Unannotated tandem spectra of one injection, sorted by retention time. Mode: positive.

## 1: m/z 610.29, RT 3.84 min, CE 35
#mass/charge	Relative intensity
195.14	18
224.19	3
236.18	7
365.26	13
366.31	5
368.22	11
397.28	99
398.31	23
399.39	3
436.18	16
448.26	100
449.30	21
450.37	4
577.34	22
578.36	9
592.51	4

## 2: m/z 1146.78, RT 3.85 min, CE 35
#mass/charge	Relative intensity
1043.39	5
1101.51	100
1102.57	8

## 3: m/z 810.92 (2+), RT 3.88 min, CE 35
#mass/charge	Relative intensity
456.29	5
666.07	31
667.03	5
680.18	100
681.08	19
722.41	18
723.09	18
727.80	7
736.39	98
737.07	96
737.95	10
788.09	29
793.68	12
994.48	7
995.61	6
1065.54	15
1066.58	6
1164.52	31
1165.55	21
1166.59	7
1221.65	13
1222.65	11

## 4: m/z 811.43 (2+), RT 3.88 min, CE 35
#mass/charge	Relative intensity
308.37	4
666.11	16
666.89	4
671.05	3
679.83	33
680.45	26
681.07	11
722.73	19
727.63	7
736.64	100
737.57	16
788.12	12
789.12	4
793.29	10
994.42	4
1065.50	5
1066.45	4
1164.64	20
1165.61	10
1166.61	4
1221.60	7
1222.75	3

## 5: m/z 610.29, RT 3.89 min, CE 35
#mass/charge	Relative intensity
195.18	16
224.24	3
236.12	8
365.23	13
366.27	4
368.28	12
395.38	4
397.22	100
398.27	25
399.36	3
436.26	11
448.31	95
449.32	29
450.37	5
577.37	25
578.48	7
592.23	3

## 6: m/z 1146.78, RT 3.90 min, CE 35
#mass/charge	Relative intensity
1043.39	5
1101.40	100
1102.48	16

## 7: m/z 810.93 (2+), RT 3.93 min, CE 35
#mass/charge	Relative intensity
308.26	4
665.85	14
666.58	13
680.13	59
681.11	14
722.61	14
723.56	8
727.68	7
736.68	100
737.58	16
788.15	16
789.24	8
792.84	4
793.75	7
994.46	3
1065.57	8
1066.67	5
1164.56	21
1165.62	12
1166.72	4
1221.60	6
1222.68	6

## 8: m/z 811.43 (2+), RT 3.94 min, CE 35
#mass/charge	Relative intensity
308.28	3
665.93	10
666.70	9
679.86	36
680.59	33
722.64	17
723.56	4
727.74	5
736.65	100
737.54	19
788.22	15
793.18	6
794.04	5
994.43	6
1065.66	10
1066.49	6
1164.60	22
1165.61	8
1166.60	5
1221.58	10
1222.64	3

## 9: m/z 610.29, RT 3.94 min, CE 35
#mass/charge	Relative intensity
195.13	16
236.23	9
365.27	10
366.37	3
368.25	8
397.27	100
398.32	26
436.19	13
448.32	90
449.28	22
450.36	4
577.34	23
578.32	9
579.30	4
592.52	3

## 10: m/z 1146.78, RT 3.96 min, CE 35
#mass/charge	Relative intensity
1043.53	3
1101.42	100
1102.58	6

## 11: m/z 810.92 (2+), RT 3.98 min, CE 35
#mass/charge	Relative intensity
308.19	3
666.06	14
671.57	3
680.07	62
681.02	12
722.35	12
723.15	11
727.77	6
736.58	100
737.56	24
788.18	11
789.31	4
793.73	5
994.38	4
1065.56	8
1066.68	4
1164.59	20
1165.58	10
1166.66	5
1221.61	7
1222.64	6

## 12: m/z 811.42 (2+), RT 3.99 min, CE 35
#mass/charge	Relative intensity
308.18	5
666.21	20
680.19	65
681.52	3
722.75	14
727.70	7
736.60	100
737.62	22
787.92	11
788.58	14
793.38	3
794.23	4
994.57	4
1065.67	8
1164.58	16
1165.64	9
1166.65	4
1221.60	8
1222.58	4

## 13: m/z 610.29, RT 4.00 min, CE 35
#mass/charge	Relative intensity
192.35	4
195.18	14
236.22	11
365.18	13
366.34	6
368.36	8
397.23	100
398.43	21
399.38	4
436.33	14
437.36	4
448.23	94
449.29	27
577.32	27
578.36	9

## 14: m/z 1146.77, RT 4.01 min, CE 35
#mass/charge	Relative intensity
665.42	3
1083.88	3
1101.46	100
1102.65	12

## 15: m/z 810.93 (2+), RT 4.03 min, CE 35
#mass/charge	Relative intensity
308.27	3
666.03	15
667.08	6
680.14	63
681.03	10
722.65	21
723.48	3
727.71	8
736.65	100
737.55	16
788.10	14
789.08	4
793.32	8
794.14	4
1065.55	6
1066.58	4
1164.66	17
1165.59	8
1166.58	5
1221.63	7
1222.59	7
1223.62	3

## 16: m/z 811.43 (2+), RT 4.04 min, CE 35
#mass/charge	Relative intensity
308.27	5
666.13	28
667.09	7
680.08	90
681.04	23
722.66	27
727.68	8
728.49	7
736.37	79
737.13	100
788.22	23
789.13	8
793.15	12
794.03	5
994.49	5
1065.56	14
1066.62	10
1164.60	33
1165.61	17
1166.58	8
1221.58	12
1222.55	10

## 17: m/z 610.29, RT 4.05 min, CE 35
#mass/charge	Relative intensity
174.16	3
195.15	14
224.32	4
236.30	9
365.29	13
366.39	5
368.34	13
395.36	4
396.60	8
397.31	95
398.39	25
399.34	5
434.15	3
436.21	13
437.32	3
448.22	100
449.23	30
450.32	6
577.30	24
578.35	11
579.35	3
592.38	4

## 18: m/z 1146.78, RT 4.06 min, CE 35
#mass/charge	Relative intensity
665.44	6
1044.49	3
1101.41	100
1102.48	11

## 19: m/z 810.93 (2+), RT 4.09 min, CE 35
#mass/charge	Relative intensity
666.10	25
667.04	11
680.09	100
681.05	27
722.79	30
727.68	8
728.85	5
736.43	92
737.09	74
737.95	9
788.14	26
789.08	6
793.30	16
994.50	9
1065.50	10
1066.49	6
1164.66	21
1165.70	19
1166.71	5
1221.66	15
1222.62	10
1223.52	6

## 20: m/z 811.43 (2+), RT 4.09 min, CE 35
#mass/charge	Relative intensity
666.09	15
667.12	3
680.13	53
681.09	13
722.68	19
728.08	5
736.67	100
737.54	27
787.89	9
788.61	11
793.19	8
994.42	4
995.38	4
1065.57	8
1066.59	4
1164.64	19
1165.66	9
1166.74	4
1221.57	7
1222.63	6
1223.68	4

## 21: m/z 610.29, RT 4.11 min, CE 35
#mass/charge	Relative intensity
195.20	13
236.18	8
365.34	12
366.25	7
368.27	11
397.26	92
398.30	27
399.18	4
434.39	3
436.26	13
448.29	100
449.30	25
450.29	4
577.33	20
578.38	10
591.37	3
592.34	4

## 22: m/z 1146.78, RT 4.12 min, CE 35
#mass/charge	Relative intensity
665.26	7
1043.55	8
1083.84	5
1101.47	100
1102.47	9

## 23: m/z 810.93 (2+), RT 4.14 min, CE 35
#mass/charge	Relative intensity
666.10	22
670.99	6
680.11	91
681.10	20
722.60	20
723.44	6
727.73	5
736.45	100
737.09	59
738.06	8
788.18	31
789.06	5
793.23	19
794.13	5
994.40	4
1065.49	11
1066.47	8
1164.59	26
1165.61	24
1166.51	4
1221.66	11
1222.58	9

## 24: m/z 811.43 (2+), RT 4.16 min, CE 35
#mass/charge	Relative intensity
308.21	5
665.89	18
666.67	15
680.14	100
681.23	20
722.38	14
723.07	19
727.63	8
736.38	92
737.06	99
737.97	14
788.10	35
789.13	8
793.95	15
994.51	7
1065.56	18
1066.65	9
1164.56	38
1165.62	19
1166.56	6
1221.65	19
1222.69	9

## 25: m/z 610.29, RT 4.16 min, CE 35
#mass/charge	Relative intensity
195.07	15
224.27	3
236.26	9
348.20	3
365.29	13
366.29	5
368.20	13
395.28	3
396.34	5
397.31	100
398.33	23
436.19	15
448.25	95
449.27	31
450.36	4
577.31	23
578.40	8

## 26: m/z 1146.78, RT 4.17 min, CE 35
#mass/charge	Relative intensity
665.35	4
834.56	3
1043.32	3
1101.44	100
1102.45	24

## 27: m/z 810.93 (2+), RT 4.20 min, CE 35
#mass/charge	Relative intensity
666.06	11
680.09	49
681.10	9
722.64	14
723.51	4
727.66	6
728.37	4
736.66	100
737.59	21
788.17	15
789.17	4
793.16	8
794.07	4
994.56	4
1065.61	8
1066.48	5
1164.54	17
1165.58	7
1166.53	4
1221.70	8
1222.71	4

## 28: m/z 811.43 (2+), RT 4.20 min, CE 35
#mass/charge	Relative intensity
666.16	25
667.09	8
679.87	65
680.56	60
681.50	5
722.75	23
723.54	8
727.76	10
736.46	100
737.13	88
737.98	9
787.93	12
788.67	22
793.69	9
994.44	7
1065.46	13
1066.47	7
1164.57	25
1165.63	15
1166.67	5
1221.65	14
1222.66	11

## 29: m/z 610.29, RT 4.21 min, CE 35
#mass/charge	Relative intensity
195.16	18
224.31	3
236.17	8
365.24	12
366.29	5
368.28	9
397.24	100
398.36	22
399.31	3
434.29	4
436.34	15
448.29	99
449.30	29
450.34	4
577.30	24
578.30	8

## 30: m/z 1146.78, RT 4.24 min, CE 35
#mass/charge	Relative intensity
1101.50	100
1102.63	14

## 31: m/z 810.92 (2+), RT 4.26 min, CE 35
#mass/charge	Relative intensity
308.30	3
666.05	17
667.20	3
680.14	63
681.23	6
722.43	10
723.14	11
727.72	6
736.66	100
737.56	18
788.14	14
788.95	9
793.15	10
994.58	5
1065.56	9
1066.48	3
1164.59	16
1165.69	10
1166.73	4
1221.56	9
1222.66	7

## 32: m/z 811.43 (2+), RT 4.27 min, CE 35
#mass/charge	Relative intensity
666.16	17
667.19	3
680.15	55
681.14	10
722.71	18
723.56	4
727.77	4
728.51	4
736.68	100
737.62	24
787.89	12
788.57	8
793.59	5
994.36	4
1065.52	8
1066.59	5
1164.59	19
1165.61	11
1166.65	4
1221.58	9
1222.52	3
1223.57	3

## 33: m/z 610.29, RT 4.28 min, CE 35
#mass/charge	Relative intensity
192.26	3
195.15	15
236.19	9
336.29	3
365.23	13
366.36	5
368.32	10
396.26	4
397.28	95
398.30	24
399.29	4
436.18	14
448.23	100
449.28	30
450.37	4
577.29	27
578.37	9
592.37	5

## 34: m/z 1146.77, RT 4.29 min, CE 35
#mass/charge	Relative intensity
665.48	5
1043.42	7
1101.52	100
1102.38	14

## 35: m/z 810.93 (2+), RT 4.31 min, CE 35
#mass/charge	Relative intensity
308.33	5
666.07	27
680.09	100
681.19	23
722.39	17
723.28	21
727.68	12
736.35	88
737.10	87
737.99	6
788.07	24
792.89	6
793.65	11
994.55	6
1065.50	13
1066.53	9
1164.59	32
1165.59	22
1166.60	5
1221.62	15
1222.56	10
1223.55	5

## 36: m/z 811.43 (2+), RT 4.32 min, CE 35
#mass/charge	Relative intensity
308.22	3
666.09	15
667.08	9
680.13	60
681.06	12
722.59	17
723.73	4
727.71	5
736.64	100
737.48	22
738.16	5
788.14	16
789.09	5
793.62	8
994.68	6
1065.60	8
1066.54	5
1164.53	23
1165.68	11
1166.66	6
1221.54	8
1222.66	6

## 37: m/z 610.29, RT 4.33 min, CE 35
#mass/charge	Relative intensity
195.14	14
236.16	7
365.26	10
366.34	4
368.25	10
369.33	3
397.26	100
398.33	25
436.32	10
448.29	89
449.32	24
450.39	4
577.38	20
578.33	7
592.34	4

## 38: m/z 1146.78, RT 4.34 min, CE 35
#mass/charge	Relative intensity
1043.38	9
1083.61	3
1101.45	100
1102.39	15

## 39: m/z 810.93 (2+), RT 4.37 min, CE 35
#mass/charge	Relative intensity
665.85	14
666.67	13
680.10	58
681.03	13
722.75	18
723.62	8
727.69	6
736.61	100
737.50	19
787.87	8
788.54	8
789.23	5
792.88	6
793.63	8
1065.59	11
1066.59	6
1067.64	3
1164.64	23
1165.58	14
1166.68	6
1221.61	12
1222.58	5

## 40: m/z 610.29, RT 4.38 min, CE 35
#mass/charge	Relative intensity
174.24	3
195.22	19
224.20	3
236.13	8
365.33	13
366.41	6
368.21	9
380.31	3
396.49	11
397.37	95
398.32	25
399.32	3
404.27	4
436.17	13
448.25	100
449.39	23
450.36	4
577.33	25
578.28	11
591.31	4
592.42	5

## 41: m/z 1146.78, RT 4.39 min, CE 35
#mass/charge	Relative intensity
1043.49	5
1101.46	100
1102.50	12

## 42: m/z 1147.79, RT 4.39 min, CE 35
#mass/charge	Relative intensity
1101.47	100
1102.51	42

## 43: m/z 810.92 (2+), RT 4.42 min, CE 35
#mass/charge	Relative intensity
665.80	11
666.54	8
679.82	35
680.56	32
681.62	3
722.44	10
723.08	11
727.74	6
736.58	100
737.56	18
787.90	8
788.69	8
792.92	4
793.70	8
994.50	4
995.59	4
1065.55	8
1066.64	4
1164.62	20
1165.66	14
1221.58	10
1222.61	6

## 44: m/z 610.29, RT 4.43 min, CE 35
#mass/charge	Relative intensity
195.09	15
236.21	8
365.24	15
366.26	4
368.17	10
397.23	100
398.26	24
399.27	3
434.23	3
436.25	13
437.32	3
448.29	92
449.30	27
450.24	3
577.29	28
578.33	8
592.30	3

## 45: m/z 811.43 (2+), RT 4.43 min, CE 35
#mass/charge	Relative intensity
421.36	3
665.84	11
666.63	11
680.13	68
681.09	11
722.74	22
723.63	3
727.73	6
736.66	100
737.62	26
788.21	25
789.24	6
793.33	9
794.17	4
994.46	5
1065.47	12
1066.57	5
1164.58	19
1165.59	13
1166.55	5
1221.61	9
1222.64	5

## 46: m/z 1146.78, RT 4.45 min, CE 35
#mass/charge	Relative intensity
665.41	4
1101.43	100
1102.42	11

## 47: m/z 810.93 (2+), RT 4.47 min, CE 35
#mass/charge	Relative intensity
308.27	4
666.21	27
680.07	60
681.16	13
722.38	6
723.17	13
727.64	8
736.62	100
737.66	21
780.32	3
788.23	12
793.20	8
793.99	6
994.46	5
1065.52	10
1066.53	6
1164.61	17
1165.59	13
1166.66	6
1221.69	8
1222.70	5

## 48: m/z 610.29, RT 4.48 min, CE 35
#mass/charge	Relative intensity
195.06	19
236.24	7
336.38	5
365.29	14
366.39	6
368.25	9
397.25	100
398.35	24
399.43	3
434.32	5
436.22	13
448.28	95
449.33	25
450.39	5
577.35	26
578.44	6

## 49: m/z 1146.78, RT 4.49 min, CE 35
#mass/charge	Relative intensity
665.34	5
1043.06	4
1101.46	100
1102.52	11

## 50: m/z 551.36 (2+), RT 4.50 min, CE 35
#mass/charge	Relative intensity
210.29	14
211.22	5
324.36	100
325.28	10
389.94	9
437.89	18
495.00	11
520.67	5
566.45	8
632.25	19
633.50	7
665.35	7
681.90	8
690.51	5
720.53	5
778.35	93
779.43	53
780.42	8
821.22	5
859.42	19
988.46	30
989.44	14

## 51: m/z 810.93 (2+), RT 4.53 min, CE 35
#mass/charge	Relative intensity
665.91	8
666.66	10
679.85	42
680.56	41
681.45	4
722.70	11
723.80	5
727.66	4
728.43	4
736.61	100
737.62	19
788.18	21
793.27	5
794.12	3
994.57	6
1065.48	8
1066.59	5
1164.54	20
1165.63	12
1166.68	5
1221.67	10
1222.61	7

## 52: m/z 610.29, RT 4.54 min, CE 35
#mass/charge	Relative intensity
174.17	3
195.14	15
236.31	6
333.26	3
354.15	4
365.33	13
366.35	5
368.25	7
395.28	3
396.31	3
397.28	98
398.33	25
434.26	4
436.26	12
448.25	100
449.33	21
450.33	4
577.30	22
578.36	9
592.37	3

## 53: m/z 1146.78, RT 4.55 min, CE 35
#mass/charge	Relative intensity
665.33	6
1043.40	5
1101.48	100
1102.51	12

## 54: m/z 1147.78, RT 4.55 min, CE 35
#mass/charge	Relative intensity
1043.34	3
1083.74	4
1101.51	100
1102.52	47
1103.65	5

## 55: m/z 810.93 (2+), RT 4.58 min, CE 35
#mass/charge	Relative intensity
308.24	4
666.32	33
679.89	56
680.54	40
681.47	8
722.70	23
723.68	5
727.74	9
736.42	100
737.16	87
738.07	6
788.02	19
788.90	8
793.67	13
794.57	5
994.53	5
1065.56	10
1066.64	11
1164.64	25
1165.49	15
1221.55	15
1222.58	8

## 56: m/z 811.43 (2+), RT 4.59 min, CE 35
#mass/charge	Relative intensity
456.23	3
666.13	17
680.06	50
681.13	14
722.78	18
723.63	5
727.63	6
736.68	100
737.52	18
738.23	5
788.17	18
788.91	6
793.24	8
794.18	5
994.55	5
1065.47	9
1066.54	6
1164.65	20
1165.63	12
1166.65	5
1221.62	9
1222.69	6

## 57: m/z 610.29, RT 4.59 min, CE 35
#mass/charge	Relative intensity
195.12	15
236.21	8
365.24	13
366.26	4
368.15	12
395.36	3
396.57	8
397.30	97
398.32	25
399.25	4
436.26	11
448.26	100
449.30	29
577.35	23
578.43	6
592.34	4

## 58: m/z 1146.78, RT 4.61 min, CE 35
#mass/charge	Relative intensity
665.27	8
892.37	4
1101.47	100
1102.61	14

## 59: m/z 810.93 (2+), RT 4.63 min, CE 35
#mass/charge	Relative intensity
665.88	12
666.68	9
679.79	34
680.47	27
681.25	6
722.70	15
727.90	6
736.63	100
737.60	23
787.95	9
788.68	10
793.18	8
994.51	5
1065.53	6
1066.62	4
1164.65	15
1165.61	9
1166.69	3
1221.56	8
1222.74	6

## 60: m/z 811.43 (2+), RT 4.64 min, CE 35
#mass/charge	Relative intensity
308.21	6
538.30	5
666.06	25
667.12	7
680.12	87
681.04	23
722.79	23
727.88	13
736.41	100
737.03	88
737.93	8
788.15	28
793.19	12
793.95	6
994.59	7
1065.54	12
1066.55	11
1164.59	31
1165.61	16
1166.70	7
1221.67	15
1222.66	8

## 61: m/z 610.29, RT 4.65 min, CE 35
#mass/charge	Relative intensity
195.22	14
224.27	3
236.25	9
365.25	16
366.27	5
368.22	12
396.27	4
397.29	100
398.32	27
399.43	4
434.24	3
436.19	12
437.29	3
448.25	98
449.30	24
450.41	4
577.29	22
578.26	8
592.30	4

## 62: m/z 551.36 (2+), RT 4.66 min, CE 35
#mass/charge	Relative intensity
210.17	6
211.10	5
324.24	68
325.23	15
438.27	13
468.91	10
495.25	9
499.92	6
511.27	5
519.89	6
566.46	5
685.15	8
720.46	8
777.76	6
778.36	100
779.41	41
809.74	8
859.05	8
859.66	13
860.57	15
988.51	21
989.34	12

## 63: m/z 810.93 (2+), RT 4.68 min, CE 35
#mass/charge	Relative intensity
308.26	4
666.19	21
667.19	4
680.04	55
681.17	10
722.61	14
723.60	6
727.82	10
736.63	100
737.53	22
780.54	6
788.04	14
789.12	5
792.91	5
793.77	7
794.99	4
1065.60	11
1066.54	4
1164.61	17
1165.58	15
1221.62	11
1222.76	5

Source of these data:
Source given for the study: Solanum melongena
Mass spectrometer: LTQ-FT (Thermo Fisher Scientific)
This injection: cultivar: Senryounigou; organism: Solanum melongena; tissue: flesh of fruit
Data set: Comparison of metabolites among eggplant fruit tissues
